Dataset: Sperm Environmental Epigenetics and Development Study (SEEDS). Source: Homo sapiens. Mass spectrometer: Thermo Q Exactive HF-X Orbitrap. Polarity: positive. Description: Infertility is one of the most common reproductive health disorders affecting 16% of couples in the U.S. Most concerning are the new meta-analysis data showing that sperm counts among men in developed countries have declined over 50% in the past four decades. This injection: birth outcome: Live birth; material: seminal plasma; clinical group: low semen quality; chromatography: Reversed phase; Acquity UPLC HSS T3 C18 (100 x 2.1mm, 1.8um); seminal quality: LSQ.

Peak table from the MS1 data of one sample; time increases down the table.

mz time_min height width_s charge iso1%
520.5160 4.48 5.1e7 4 - -
170.0601 4.48 4.0e7 4 - -
398.7191 4.54 1.2e8 6 - -
482.4954 4.54 1.1e8 5 1 2
482.2447 4.54 1.1e8 5 2 56
541.7727 4.54 1.1e8 4 - -
541.5220 4.54 9.9e7 4 2 64
398.9698 4.54 9.8e7 4 - -
668.3051 4.54 6.8e7 4 2 63
642.6573 4.54 5.9e7 7 3 101
531.2901 4.54 3.1e7 6 - -
331.1974 4.54 3.1e7 4 - -
432.2089 4.61 5.5e8 4 1 19
116.0706 4.61 1.0e8 6 - -
235.5814 4.61 4.9e7 4 - -
555.7974 4.61 3.2e7 4 - -
668.3051 4.63 6.8e7 5 2 66
229.1546 4.68 1.7e9 14 1 12
445.2167 4.70 2.2e8 4 2 40
116.0707 4.70 1.7e8 14 1 5
251.1365 4.70 5.9e7 14 1 12
452.5806 4.72 4.4e7 4 - -
517.2507 4.77 9.3e7 4 - -
517.0000 4.77 8.7e7 4 2 67
433.1929 4.82 4.9e7 4 - -
522.6671 4.84 3.5e7 4 - -
653.0820 4.84 3.2e7 4 - -
370.8561 4.88 3.6e8 4 3 57
445.2167 4.88 3.5e7 8 - -
246.1700 4.96 3.0e8 6 1 14
261.1445 5.03 2.3e8 6 - -
395.8598 5.03 3.3e7 7 3 62
164.9846 5.03 3.1e7 82 - -
164.9846 5.12 3.2e7 15 - -
642.7290 5.15 1.2e8 7 - -
642.9292 5.15 1.1e8 7 - -
535.7753 5.15 8.6e7 6 3 53
642.5287 5.15 7.1e7 7 - -
535.6083 5.15 5.4e7 6 3 143
803.1594 5.15 3.2e7 7 - -
460.2406 5.20 1.1e8 5 2 55
460.4913 5.20 1.1e8 5 - -
613.3186 5.20 4.8e7 5 3 97
261.1445 5.25 6.6e8 4 1 12
405.7270 5.25 7.1e7 7 - -
523.2495 5.25 3.8e7 6 - -
653.0729 5.27 5.3e7 4 - -
652.8222 5.27 3.7e7 4 2 109
522.6598 5.27 3.3e7 4 - -
642.9256 5.32 8.7e7 7 1 4
643.1259 5.32 7.8e7 7 - -
535.9391 5.32 5.1e7 7 3 56
643.3264 5.32 5.0e7 7 - -
535.7721 5.32 3.2e7 7 3 144
497.0635 5.43 8.3e8 5 - -
496.8639 5.43 6.5e8 5 - -
621.0777 5.43 6.2e8 5 - -
497.2633 5.43 5.7e8 5 - -
620.8274 5.43 5.0e8 5 2 86
621.5784 5.43 2.1e8 6 - -
437.2071 5.43 8.5e7 5 - -
828.1023 5.43 7.5e7 8 - -
648.3348 5.45 4.1e7 8 - -
648.5353 5.45 3.7e7 8 - -
584.0686 5.50 5.5e7 6 - -
583.8179 5.50 4.6e7 4 2 78
586.3198 5.53 7.5e8 4 2 62
420.2221 5.53 1.3e8 6 - -
422.2012 5.53 9.7e7 4 2 35
406.2189 5.55 3.4e7 6 2 37
295.1288 5.59 1.6e8 4 1 15
422.7298 5.62 4.2e8 4 - -
621.3238 5.64 7.7e7 9 1 4
621.0731 5.64 6.2e7 9 2 86
497.2603 5.64 5.8e7 7 - -
497.0598 5.64 4.1e7 7 1 5
648.5317 5.64 3.9e7 9 - -
497.4609 5.64 3.8e7 7 - -
648.7323 5.64 3.6e7 9 - -
434.2021 5.64 3.4e7 4 3 72
164.9845 5.67 3.2e7 34 - -
628.0855 5.76 2.0e8 5 - -
627.8350 5.76 1.5e8 5 2 85
502.8702 5.76 1.3e8 5 - -
628.5867 5.76 6.6e7 5 - -
533.0403 5.81 2.9e8 6 - -
532.7898 5.81 2.7e8 6 2 62
710.0505 5.81 7.4e7 6 3 110
533.5415 5.81 7.3e7 6 - -
554.7981 5.81 3.8e7 7 - -
264.1421 5.84 3.8e7 8 - -
670.3316 5.86 2.2e8 6 2 114
537.0675 5.86 9.1e7 4 - -
893.4397 5.86 3.4e7 4 3 149
670.5821 5.89 3.0e8 6 2 51
536.6669 5.89 1.9e8 4 - -
536.8672 5.89 1.6e8 4 - -
536.4666 5.89 1.4e8 4 1 11
537.2679 5.89 4.6e7 4 - -
487.5882 5.92 1.6e9 4 3 77
